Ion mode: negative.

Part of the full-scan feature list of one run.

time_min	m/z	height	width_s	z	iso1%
4.83	877.859	6.7e3	9	-	-
4.83	868.807	6.6e3	13	-	-
4.83	542.862	6.3e3	18	-	-
4.83	542.900	5.6e3	8	-	-
4.83	505.899	4.9e3	24	-	-
4.85	786.374	1.6e4	9	-	-
4.85	561.907	1.5e4	20	-	-
4.85	958.348	1.4e4	10	-	-
4.85	887.856	1.3e4	9	1	87
4.85	931.851	1.3e4	13	-	-
4.85	244.964	1.3e4	15	-	-
4.85	1073.326	1.1e4	8	2	207
4.85	671.892	1.0e4	9	-	-
4.85	874.860	1.0e4	8	-	-
4.85	680.880	9.4e3	11	-	-
4.85	540.865	9.4e3	13	-	-
4.85	501.422	8.1e3	13	-	-
4.85	602.904	7.7e3	10	2	65
4.85	912.851	6.9e3	17	-	-
4.85	307.952	6.8e3	11	-	-
4.85	861.841	6.4e3	9	-	-
4.85	845.534	6.1e3	8	-	-
4.85	707.386	5.8e3	10	2	121
4.85	821.368	5.3e3	9	-	-
4.87	630.879	1.8e4	10	1	52
4.87	193.470	1.6e4	15	-	-
4.87	744.860	1.4e4	11	-	-
4.87	746.859	1.3e4	8	1	56
4.87	591.903	1.3e4	17	-	-
4.87	1071.831	1.2e4	13	-	-
4.87	250.962	1.2e4	13	-	-
4.87	251.460	1.0e4	14	-	-
4.87	658.893	8.9e3	11	-	-
4.87	602.884	8.0e3	13	-	-
4.87	476.920	7.9e3	17	-	-
4.87	679.883	7.3e3	18	-	-
4.87	136.980	6.9e3	13	-	-
4.89	288.937	1.5e4	15	-	-
4.89	626.851	6.8e3	22	-	-
4.89	312.904	6.4e3	26	-	-
4.89	692.045	5.9e3	5	-	-
4.89	656.844	5.4e3	15	1	58
4.89	654.846	5.4e3	18	-	-
4.89	630.847	5.4e3	18	-	-
4.89	735.878	5.2e3	9	-	-
4.89	541.913	5.1e3	8	-	-
4.89	543.861	5.0e3	5	-	-
4.89	631.846	4.1e3	7	-	-
4.91	563.903	1.4e4	22	-	-
4.91	577.066	8.3e3	24	-	-
4.91	542.911	8.0e3	10	-	-
4.93	447.925	9.8e3	14	-	-
4.93	336.937	5.4e3	12	-	-
4.93	629.848	4.3e3	7	-	-
4.96	340.947	1.3e4	11	-	-
4.96	462.084	1.1e4	12	-	-
4.96	322.942	5.3e3	9	-	-
4.99	226.966	6.3e3	10	-	-
4.99	400.931	4.5e3	11	-	-
4.99	636.049	1.9e3	8	-	-
4.99	316.899	1.6e3	6	-	-
4.99	324.910	1.5e3	11	-	-
5.02	402.928	3.6e3	12	-	-
5.02	508.905	2.5e3	11	-	-
5.02	943.319	2.1e3	17	-	-
5.02	697.215	1.9e3	12	-	-
5.02	661.407	1.6e3	15	-	-
5.06	884.787	3.0e3	10	-	-
5.06	503.028	1.9e3	10	-	-
5.06	348.921	1.5e3	15	-	-
5.10	327.067	8.4e3	10	-	-
5.10	394.109	7.2e3	17	1	14
5.10	433.044	6.1e3	10	-	-
5.10	299.023	5.1e3	12	-	-
5.10	435.041	4.6e3	10	-	-
5.10	803.759	4.5e3	10	-	-
5.10	298.024	2.6e3	12	-	-
5.10	213.086	2.4e3	11	-	-
5.10	303.019	2.0e3	9	-	-
5.10	570.071	1.8e3	10	-	-
5.10	281.074	1.7e3	9	-	-
5.10	585.345	1.6e3	14	-	-
5.10	440.930	1.4e3	12	-	-
5.10	590.056	1.2e3	9	-	-
5.14	348.103	1.8e4	20	1	18
5.14	690.251	5.3e3	9	-	-
5.14	380.130	2.4e3	13	-	-
5.14	568.074	2.1e3	12	-	-
5.18	220.959	1.3e4	22	-	-
5.18	416.091	5.6e3	15	-	-
5.18	160.957	3.8e3	25	-	-
5.18	219.966	1.5e3	12	-	-
5.22	288.947	5.5e3	13	-	-
5.22	207.060	2.9e3	17	-	-
5.22	354.937	2.0e3	11	-	-
5.24	222.050	7.1e3	11	-	-
5.27	820.719	1.5e4	6	-	-
5.27	549.055	1.5e4	7	-	-
5.27	736.758	1.3e4	5	-	-
5.27	652.796	1.2e4	5	-	-
5.27	706.906	1.0e4	14	-	-
5.27	302.924	7.6e3	13	-	-
5.27	470.995	6.5e3	12	-	-
5.30	754.730	1.3e4	11	-	-
5.30	641.859	9.1e3	6	-	-
5.30	670.766	9.1e3	8	-	-
5.33	858.623	1.7e4	6	-	-
5.33	640.684	1.7e4	7	-	-
5.33	708.672	1.7e4	6	-	-
5.33	724.645	1.5e4	7	-	-
5.33	518.817	1.3e4	12	-	-
5.35	692.729	1.4e4	10	-	-
5.35	838.693	1.3e4	10	-	-
5.35	619.757	9.1e3	6	-	-
5.35	790.867	7.8e3	10	-	-
5.38	861.653	1.7e4	6	-	-
5.38	1104.552	1.7e4	12	-	-
5.38	734.711	1.6e4	7	1	72
5.38	1106.551	1.6e4	10	-	-
5.38	818.673	1.2e4	7	-	-
5.38	668.907	1.2e4	9	-	-
5.38	650.749	1.1e4	6	-	-
5.38	554.957	9.5e3	15	-	-
5.38	638.918	9.3e3	15	-	-
5.38	794.709	6.4e3	6	-	-
5.40	1004.616	1.8e4	10	-	-
5.40	826.658	1.6e4	7	-	-
5.40	776.691	1.5e4	9	-	-
5.40	1206.486	1.5e4	7	-	-
5.40	1056.537	1.5e4	9	-	-
5.40	852.760	1.2e4	6	-	-
5.40	722.880	1.2e4	10	-	-
5.40	1006.616	1.0e4	9	-	-
5.40	651.749	1.0e4	7	-	-
5.43	662.856	1.8e4	6	-	-
5.43	956.602	1.7e4	9	-	-
5.43	970.670	1.7e4	7	-	-
5.43	819.671	1.6e4	9	-	-
5.43	911.621	1.5e4	7	-	-
5.43	910.617	1.3e4	9	-	-
5.43	708.752	1.2e4	7	-	-
5.43	903.634	9.5e3	9	-	-
5.43	802.700	7.5e3	7	-	-
5.45	718.787	1.7e4	6	-	-
5.45	590.748	1.3e4	7	-	-
5.45	282.907	8.4e3	15	-	-
5.45	232.404	7.8e3	9	-	-
5.47	652.748	1.2e4	9	-	-
5.47	223.425	1.1e4	15	-	-
5.75	218.962	1.2e4	9	-	-
5.85	979.278	1.7e4	10	-	-
5.91	1053.071	1.7e4	6	-	-
5.91	307.043	1.3e4	7	-	-
5.91	223.428	1.0e4	11	-	-
5.94	1015.114	1.5e4	9	-	-
5.94	453.016	1.2e4	12	-	-
5.96	401.023	1.8e4	10	-	-
5.96	710.952	1.8e4	10	-	-
5.99	577.057	1.7e4	7	-	-
6.01	695.079	1.7e4	9	-	-
6.01	469.029	1.5e4	7	-	-
6.01	277.023	1.2e4	9	-	-
6.01	487.130	1.1e4	9	-	-
6.01	292.924	9.4e3	7	-	-
6.01	360.995	9.1e3	9	-	-
6.04	533.026	1.6e4	10	-	-
6.04	207.051	1.2e4	9	-	-
6.04	471.026	1.0e4	13	-	-
6.06	512.058	1.8e4	4	-	-
6.06	679.151	1.7e4	10	-	-
6.06	515.016	6.7e3	9	-	-
6.08	185.560	1.2e4	6	-	-
6.08	327.094	1.1e4	6	-	-
6.11	649.103	1.2e4	6	-	-
6.13	509.011	1.5e4	10	-	-
6.13	112.531	4.9e3	14	-	-
6.16	352.991	1.8e4	8	-	-
6.16	633.190	1.8e4	8	-	-
6.16	645.036	1.7e4	10	-	-
6.16	729.149	1.5e4	8	-	-
6.16	307.044	1.3e4	7	-	-
6.16	383.106	1.3e4	10	-	-
6.16	669.081	1.1e4	7	-	-
6.16	357.080	9.5e3	8	-	-
6.19	417.067	1.5e4	8	-	-
6.19	195.010	1.4e4	7	-	-
6.19	486.991	1.2e4	7	-	-
6.19	432.093	1.1e4	7	-	-
6.19	377.007	9.6e3	8	-	-
6.19	203.042	8.7e3	7	-	-
6.19	394.093	6.6e3	8	-	-
6.22	295.067	1.1e4	6	-	-
6.22	649.368	4.4e3	17	-	-
6.25	631.174	1.2e4	17	-	-
6.25	251.041	7.6e3	21	-	-
6.25	321.023	7.3e3	22	-	-
6.27	647.169	1.5e4	8	-	-
6.27	476.075	1.2e4	9	-	-
6.27	331.080	1.0e4	8	-	-
6.27	261.020	9.5e3	13	-	-
6.27	865.300	6.7e3	13	-	-
6.27	565.049	4.7e3	16	-	-
6.27	469.031	4.5e3	10	-	-
6.27	445.014	3.6e3	12	-	-
6.32	700.190	1.5e4	6	-	-
6.32	577.105	1.3e4	8	-	-
6.32	737.134	1.0e4	9	-	-
6.32	329.109	1.0e4	11	-	-
6.32	309.023	7.6e3	17	-	-
6.32	875.328	6.9e3	14	-	-
6.32	471.076	4.2e3	12	-	-
6.35	517.037	1.5e4	9	-	-
6.35	839.176	1.4e4	6	-	-
6.35	395.016	1.2e4	8	-	-
6.35	799.136	1.1e4	8	-	-
6.35	659.191	1.1e4	6	-	-
6.35	577.077	9.9e3	8	-	-
6.35	699.177	9.6e3	8	-	-
6.35	747.162	9.5e3	8	-	-
6.35	1145.691	8.1e3	14	-	-
6.35	379.042	8.0e3	9	-	-
6.35	619.071	6.9e3	8	-	-
6.35	373.099	5.6e3	11	-	-
6.37	537.124	1.8e4	9	-	-
6.37	531.158	1.5e4	6	-	-
6.37	637.081	1.5e4	8	-	-
6.37	1023.249	1.5e4	8	-	-
6.37	1007.274	1.2e4	8	-	-
6.37	107.028	1.1e4	6	-	-
6.37	175.025	9.7e3	6	-	-
6.37	250.574	9.1e3	6	-	-
6.37	457.016	8.5e3	9	-	-
6.40	218.962	1.7e4	31	-	-
6.40	543.050	1.3e4	9	-	-
6.40	559.106	7.7e3	9	-	-
6.40	441.042	7.4e3	8	-	-
6.40	801.092	6.9e3	6	-	-
6.42	445.121	1.7e4	6	-	-
6.42	389.071	1.3e4	8	-	-
6.42	348.103	8.4e3	16	-	-
6.42	385.099	7.0e3	8	-	-
6.42	561.080	5.8e3	25	-	-
6.45	220.959	1.2e4	19	-	-
6.45	659.396	7.9e3	19	-	-
6.45	1146.694	6.0e3	9	-	-
6.45	371.083	4.8e3	22	-	-
6.62	435.958	1.1e4	15	-	-
6.65	306.515	1.8e4	8	-	-
6.65	763.119	1.7e4	11	-	-
6.65	831.011	1.6e4	8	-	-
6.65	1035.039	1.4e4	8	-	-
6.65	298.528	9.3e3	7	-	-
6.65	445.958	7.7e3	10	-	-
6.68	695.033	1.7e4	8	-	-
6.68	443.960	1.6e4	16	-	-
6.68	674.953	1.5e4	10	-	-
6.68	518.980	1.5e4	13	-	-
6.68	850.997	1.1e4	10	-	-
6.68	658.980	9.1e3	10	-	-
6.68	1057.021	5.7e3	8	-	-
6.71	864.995	1.5e4	10	-	-
6.71	747.146	1.5e4	11	-	-
6.71	210.502	1.0e4	11	-	-
6.71	849.021	9.9e3	10	-	-
6.71	202.515	8.2e3	8	-	-
6.71	599.032	4.9e3	5	-	-
6.73	442.985	1.6e4	20	-	-
6.73	503.006	1.2e4	15	-	-
6.73	458.959	1.1e4	15	-	-
6.73	578.983	1.0e4	21	-	-
6.73	580.979	7.8e3	12	-	-
6.73	252.941	7.2e3	18	-	-
6.73	673.944	6.1e3	10	-	-
6.73	577.983	5.7e3	13	-	-
6.73	656.996	4.0e3	13	-	-
6.76	805.418	1.3e4	23	-	-
6.76	592.981	1.1e4	19	-	-
6.76	386.963	9.4e3	23	-	-
6.76	386.955	9.4e3	26	-	-
6.76	539.050	8.1e3	17	-	-
6.76	388.962	6.3e3	19	-	-
6.76	806.992	3.9e3	12	-	-
6.76	725.198	3.4e3	17	-	-
6.76	726.992	3.0e3	17	-	-
6.78	555.014	1.2e4	15	-	-
6.78	555.027	6.7e3	20	-	-
6.78	385.956	6.6e3	23	-	-
6.78	388.952	5.3e3	21	-	-
6.78	519.977	3.0e3	24	-	-
6.78	387.954	2.8e3	18	-	-
6.78	542.956	2.2e3	27	-	-
6.81	519.001	1.8e4	29	-	-
6.81	577.008	1.8e4	21	1	13
6.81	534.976	1.1e4	21	-	-
6.81	689.141	6.0e3	21	-	-
6.81	705.116	5.4e3	17	-	-
6.81	377.953	4.3e3	20	-	-
6.81	476.134	4.2e3	21	-	-
6.81	569.980	2.9e3	15	-	-
6.81	308.099	2.6e3	9	-	-
6.84	497.011	1.2e4	26	-	-
6.84	561.033	6.9e3	25	-	-
6.84	522.974	5.2e3	19	-	-
6.84	460.975	4.6e3	19	-	-
6.84	384.980	4.6e3	38	-	-
6.84	387.018	4.4e3	11	-	-
6.84	390.951	4.1e3	14	-	-
6.84	668.985	3.5e3	29	-	-
6.84	524.973	3.4e3	14	-	-
6.84	424.918	3.0e3	24	-	-
6.84	369.006	3.0e3	37	-	-
6.84	173.512	2.3e3	20	-	-
6.84	254.940	2.3e3	18	-	-
6.84	711.027	2.3e3	23	-	-
6.84	694.952	1.8e3	18	-	-
6.87	402.993	3.2e3	12	-	-
6.87	558.945	2.8e3	20	-	-
6.87	511.975	2.6e3	12	-	-
6.87	537.015	2.4e3	7	-	-
6.87	598.991	1.5e3	16	-	-
6.87	230.991	1.5e3	35	-	-
6.90	520.977	1.1e4	24	-	-
6.90	503.028	8.3e3	35	-	-
6.90	675.007	5.0e3	40	-	-
6.90	362.989	4.6e3	23	-	-
6.90	669.002	3.9e3	14	-	-
6.90	313.078	3.7e3	36	-	-
6.90	637.050	3.4e3	34	-	-
6.90	445.001	3.2e3	28	-	-
6.90	329.013	2.8e3	9	-	-
6.90	400.954	2.5e3	21	-	-
6.90	344.987	2.4e3	13	-	-
6.90	536.993	1.7e3	27	-	-
6.93	364.996	4.4e3	21	-	-
6.93	647.110	4.1e3	32	-	-
6.93	194.936	3.5e3	32	-	-
6.93	181.499	2.2e3	20	-	-
6.93	112.531	1.7e3	52	-	-
6.93	560.940	1.7e3	15	-	-
6.93	173.009	1.6e3	13	-	-
6.93	600.961	1.5e3	18	-	-
6.93	769.024	1.5e3	9	-	-
6.96	653.026	6.3e3	27	-	-
6.96	690.981	5.1e3	26	-	-
6.96	676.981	2.7e3	20	-	-
6.96	196.934	2.5e3	11	-	-
6.96	631.136	2.4e3	64	-	-
6.96	542.970	2.2e3	30	-	-
6.96	678.977	1.9e3	15	-	-
6.96	616.982	1.6e3	20	-	-
6.96	714.936	1.4e3	32	-	-
6.96	466.944	1.2e3	13	-	-
6.99	733.011	3.9e3	17	-	-
6.99	538.047	3.5e3	14	-	-
6.99	520.005	2.8e3	28	-	-
6.99	596.053	2.2e3	13	-	-
6.99	694.053	1.8e3	18	-	-
6.99	326.943	1.6e3	22	-	-
7.02	387.115	5.6e3	43	-	-
7.02	410.944	1.2e3	18	-	-
7.05	388.050	1.8e3	22	-	-
7.09	560.029	2.7e3	22	-	-
7.09	424.913	2.4e3	25	-	-
7.09	540.984	2.3e3	22	-	-
7.09	308.063	2.2e3	18	-	-
7.09	659.032	1.8e3	48	-	-
7.09	408.938	1.5e3	12	-	-
7.09	695.056	1.3e3	10	-	-
7.12	560.929	1.2e3	23	-	-
7.15	207.051	6.3e3	120	-	-
7.15	341.109	2.5e3	39	-	-
7.15	162.954	2.0e3	27	-	-
7.19	330.045	3.3e3	27	-	-
7.19	346.019	2.9e3	22	-	-
7.19	503.998	1.5e3	24	-	-
7.19	216.976	1.3e3	17	-	-
7.26	502.023	3.5e3	23	-	-
7.26	636.047	2.5e3	23	-	-
7.26	391.033	2.3e3	15	-	-
7.26	482.125	1.3e3	15	-	-
7.33	160.957	2.3e3	35	-	-
7.33	498.951	1.8e3	51	-	-
7.37	502.926	2.4e3	49	-	-
7.37	528.166	1.4e3	26	-	-
7.40	374.966	3.2e3	78	-	-
7.40	390.940	2.2e3	32	-	-
7.40	201.002	1.8e3	44	-	-
7.40	152.496	1.5e3	20	-	-
7.40	365.906	1.5e3	51	-	-
7.44	372.922	1.4e3	47	-	-
7.48	504.107	2.0e3	79	-	-
7.48	500.136	1.9e3	40	-	-
7.48	462.993	1.9e3	45	-	-
7.48	216.976	1.5e3	36	-	-
7.48	648.952	1.5e3	35	-	-
7.48	240.933	1.4e3	45	-	-
7.48	424.950	1.3e3	24	-	-
7.52	446.025	3.0e3	43	-	-
7.52	636.948	2.7e3	45	-	-
7.52	766.996	2.6e3	40	-	-
